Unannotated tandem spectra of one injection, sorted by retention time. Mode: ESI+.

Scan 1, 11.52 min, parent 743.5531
	117.095[48%]
	380.259[62%]
	389.263[57%]
	409.282[85%]
	438.305[80%]
	447.308[64%]
	467.326[90%]
	467.828[71%]
	496.348[100%]
	505.355[42%]
	525.368[91%]
	554.392[53%]
	679.489[59%]
	737.533[59%]

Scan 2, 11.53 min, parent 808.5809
	123.047[1%]
	137.062[2%]
	181.090[1%]
	197.085[1%]
	403.209[1%]
	417.278[1%]
	475.324[1%]
	533.367[1%]
	591.912[1%]
	759.549[1%]
	759.882[4%]
	760.214[3%]
	806.310[1%]
	808.580[100%]

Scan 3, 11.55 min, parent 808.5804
	197.086[1%]
	209.085[1%]
	211.099[1%]
	237.119[1%]
	255.127[1%]
	403.208[1%]
	475.326[1%]
	525.369[1%]
	533.363[1%]
	745.200[1%]
	759.545[1%]
	759.885[2%]
	760.211[1%]
	808.578[100%]

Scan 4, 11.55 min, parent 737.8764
	123.046[45%]
	380.259[70%]
	389.263[46%]
	409.280[100%]
	409.785[36%]
	438.303[97%]
	438.804[55%]
	447.311[45%]
	467.325[93%]
	467.825[55%]
	496.346[82%]
	496.846[57%]
	525.368[70%]
	554.391[44%]

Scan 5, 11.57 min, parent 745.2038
	380.259[1%]
	409.282[1%]
	438.303[2%]
	447.310[1%]
	467.324[1%]
	496.348[1%]
	496.847[1%]
	525.367[1%]
	554.390[1%]
	563.399[1%]
	621.439[1%]
	679.483[1%]
	737.529[1%]
	745.204[100%]

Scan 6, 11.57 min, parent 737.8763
	380.260[65%]
	389.267[40%]
	409.282[90%]
	438.304[100%]
	438.805[42%]
	447.308[73%]
	467.326[98%]
	467.827[37%]
	496.347[98%]
	496.849[37%]
	525.370[76%]
	525.869[40%]
	554.389[35%]
	583.412[49%]

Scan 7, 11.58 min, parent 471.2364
	123.046[100%]
	137.063[21%]
	179.074[21%]
	179.111[21%]
	181.090[62%]
	193.089[32%]
	195.107[25%]
	197.085[32%]
	209.086[60%]
	211.103[22%]
	223.101[30%]
	237.118[26%]
	255.130[42%]
	267.130[31%]

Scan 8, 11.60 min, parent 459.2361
	123.047[100%]
	137.063[56%]
	165.058[32%]
	179.074[28%]
	181.090[37%]
	183.069[46%]
	195.107[33%]
	197.085[46%]
	211.100[22%]
	223.103[26%]
	237.119[28%]
	255.128[77%]
	269.147[27%]
	457.363[27%]

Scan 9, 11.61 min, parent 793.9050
	115.080[1%]
	123.046[1%]
	181.090[1%]
	197.085[1%]
	209.086[1%]
	424.286[1%]
	453.312[1%]
	744.871[3%]
	745.205[6%]
	745.539[3%]
	745.875[2%]
	746.202[1%]
	791.576[1%]
	793.904[100%]

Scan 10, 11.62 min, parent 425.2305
	123.046[100%]
	179.073[36%]
	181.090[50%]
	183.070[31%]
	193.092[29%]
	195.107[43%]
	209.086[36%]
	221.124[29%]
	223.103[32%]
	235.139[46%]
	237.119[64%]
	255.130[33%]
	295.164[33%]
	423.248[39%]

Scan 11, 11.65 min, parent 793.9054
	123.047[1%]
	181.090[1%]
	195.108[1%]
	197.087[1%]
	211.102[1%]
	395.267[1%]
	409.284[1%]
	482.336[1%]
	525.370[1%]
	744.869[1%]
	745.203[3%]
	745.540[2%]
	745.873[1%]
	793.905[100%]

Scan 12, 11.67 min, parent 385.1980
	121.067[29%]
	123.047[100%]
	137.062[21%]
	165.058[18%]
	179.074[20%]
	181.090[31%]
	183.070[69%]
	193.090[25%]
	195.106[32%]
	197.087[22%]
	209.086[18%]
	237.116[19%]
	251.134[22%]
	255.128[89%]

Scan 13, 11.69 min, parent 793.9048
	123.046[1%]
	195.106[1%]
	197.086[1%]
	211.103[1%]
	380.260[1%]
	395.265[1%]
	403.208[1%]
	424.287[1%]
	438.304[1%]
	482.337[1%]
	744.869[1%]
	745.207[1%]
	745.546[1%]
	793.904[100%]

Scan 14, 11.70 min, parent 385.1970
	121.067[34%]
	123.046[83%]
	137.062[37%]
	179.110[20%]
	181.089[37%]
	183.069[55%]
	193.091[13%]
	197.088[23%]
	223.102[31%]
	225.081[15%]
	237.119[23%]
	253.112[15%]
	255.130[100%]
	295.162[14%]

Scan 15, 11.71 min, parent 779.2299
	123.047[1%]
	137.063[1%]
	197.087[1%]
	209.086[1%]
	255.129[1%]
	329.169[1%]
	402.273[1%]
	403.207[1%]
	489.338[1%]
	496.349[1%]
	679.483[1%]
	737.526[1%]
	777.418[1%]
	779.228[100%]

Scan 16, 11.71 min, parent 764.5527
	123.046[1%]
	181.090[1%]
	197.087[1%]
	255.130[1%]
	409.285[1%]
	438.306[2%]
	447.309[1%]
	467.325[1%]
	496.348[1%]
	525.365[1%]
	554.395[1%]
	762.277[2%]
	762.536[2%]
	764.551[100%]

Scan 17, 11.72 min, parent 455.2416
	123.046[100%]
	137.063[33%]
	179.074[22%]
	181.090[27%]
	183.069[25%]
	193.089[25%]
	197.087[25%]
	209.086[44%]
	223.102[30%]
	237.118[21%]
	253.114[25%]
	255.130[29%]
	325.174[20%]
	453.258[20%]

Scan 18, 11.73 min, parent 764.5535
	123.046[2%]
	197.086[1%]
	255.129[1%]
	389.269[1%]
	409.282[2%]
	438.301[2%]
	447.312[1%]
	467.325[2%]
	496.347[2%]
	496.853[1%]
	525.367[1%]
	737.528[1%]
	762.535[1%]
	764.552[100%]

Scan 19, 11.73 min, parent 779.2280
	123.045[1%]
	137.063[1%]
	197.086[1%]
	211.101[1%]
	223.102[1%]
	255.129[1%]
	409.282[1%]
	438.303[1%]
	489.345[1%]
	496.348[1%]
	776.790[1%]
	777.045[1%]
	777.536[1%]
	779.227[100%]

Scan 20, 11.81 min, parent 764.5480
	380.259[1%]
	409.279[1%]
	438.300[2%]
	438.802[1%]
	447.304[1%]
	467.323[1%]
	467.825[1%]
	496.345[1%]
	505.351[1%]
	525.369[1%]
	525.866[1%]
	554.390[1%]
	737.524[1%]
	764.548[100%]

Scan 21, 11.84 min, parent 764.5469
	329.168[1%]
	380.255[1%]
	389.263[1%]
	409.277[2%]
	438.301[1%]
	438.800[1%]
	447.306[1%]
	467.321[2%]
	496.344[1%]
	525.369[1%]
	554.390[1%]
	679.480[1%]
	737.527[1%]
	764.547[100%]

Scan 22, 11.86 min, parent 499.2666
	123.045[100%]
	137.060[45%]
	177.094[32%]
	179.110[30%]
	181.088[84%]
	195.105[42%]
	197.083[46%]
	209.084[52%]
	223.100[40%]
	235.137[30%]
	237.116[52%]
	255.127[67%]
	293.178[27%]
	295.163[27%]

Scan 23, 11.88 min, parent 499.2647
	123.045[100%]
	137.061[40%]
	181.089[50%]
	193.090[32%]
	195.106[27%]
	197.084[26%]
	209.084[34%]
	235.138[25%]
	237.116[55%]
	251.131[24%]
	255.128[50%]
	267.128[22%]
	295.159[24%]
	309.175[27%]

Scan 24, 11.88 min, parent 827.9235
	99.083[1%]
	123.045[1%]
	181.088[1%]
	195.102[1%]
	197.084[1%]
	209.086[1%]
	351.187[1%]
	417.277[1%]
	533.363[1%]
	562.387[1%]
	779.225[1%]
	779.566[1%]
	795.562[1%]
	827.921[100%]

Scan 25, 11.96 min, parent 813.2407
	123.043[1%]
	181.086[1%]
	193.088[1%]
	195.102[1%]
	197.083[2%]
	209.082[1%]
	237.115[1%]
	255.127[1%]
	467.324[1%]
	764.210[1%]
	764.540[4%]
	764.876[2%]
	765.212[1%]
	813.241[100%]

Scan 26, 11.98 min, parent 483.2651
	121.065[35%]
	123.044[100%]
	137.060[38%]
	181.088[43%]
	183.068[33%]
	193.088[32%]
	195.103[29%]
	209.083[44%]
	223.098[41%]
	237.114[50%]
	255.125[36%]
	293.141[28%]
	351.185[28%]
	481.254[31%]

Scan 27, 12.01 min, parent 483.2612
	123.044[100%]
	137.060[32%]
	177.091[32%]
	179.071[34%]
	181.086[64%]
	193.086[32%]
	195.102[45%]
	209.080[38%]
	223.098[32%]
	237.113[50%]
	255.123[34%]
	295.157[53%]
	481.252[42%]
	483.263[54%]

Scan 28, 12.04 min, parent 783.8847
	123.045[2%]
	137.060[1%]
	195.101[1%]
	211.096[1%]
	237.112[1%]
	255.123[1%]
	295.156[1%]
	380.252[1%]
	409.272[2%]
	409.778[1%]
	438.294[2%]
	467.312[1%]
	496.342[2%]
	783.883[100%]

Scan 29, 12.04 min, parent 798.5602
	123.043[2%]
	137.059[2%]
	181.088[2%]
	193.088[1%]
	195.100[1%]
	197.082[2%]
	237.116[2%]
	255.124[1%]
	267.122[1%]
	351.230[1%]
	385.190[2%]
	399.204[1%]
	403.200[2%]
	798.560[100%]

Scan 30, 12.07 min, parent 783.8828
	123.043[1%]
	137.059[1%]
	181.087[1%]
	197.081[1%]
	211.097[1%]
	255.121[1%]
	329.164[1%]
	409.274[1%]
	438.293[1%]
	467.314[1%]
	496.337[1%]
	525.356[1%]
	554.375[1%]
	783.882[100%]

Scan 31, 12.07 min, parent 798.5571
	123.042[3%]
	137.058[2%]
	181.085[1%]
	195.102[2%]
	197.080[2%]
	209.081[1%]
	211.097[1%]
	237.110[1%]
	255.122[2%]
	311.151[1%]
	403.196[1%]
	467.313[1%]
	496.336[2%]
	798.557[100%]

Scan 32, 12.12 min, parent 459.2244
	121.064[23%]
	123.042[100%]
	137.059[42%]
	179.069[27%]
	181.085[62%]
	183.064[34%]
	195.101[25%]
	197.080[54%]
	209.080[31%]
	237.111[20%]
	251.127[21%]
	255.123[67%]
	269.138[45%]
	329.158[25%]

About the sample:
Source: Mus musculus
Acquired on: maXis
Preparation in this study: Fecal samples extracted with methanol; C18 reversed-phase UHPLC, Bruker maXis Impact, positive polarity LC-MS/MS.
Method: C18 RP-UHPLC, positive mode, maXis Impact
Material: feces
Extract: methanol
Dataset: SEED Mouse Fecal
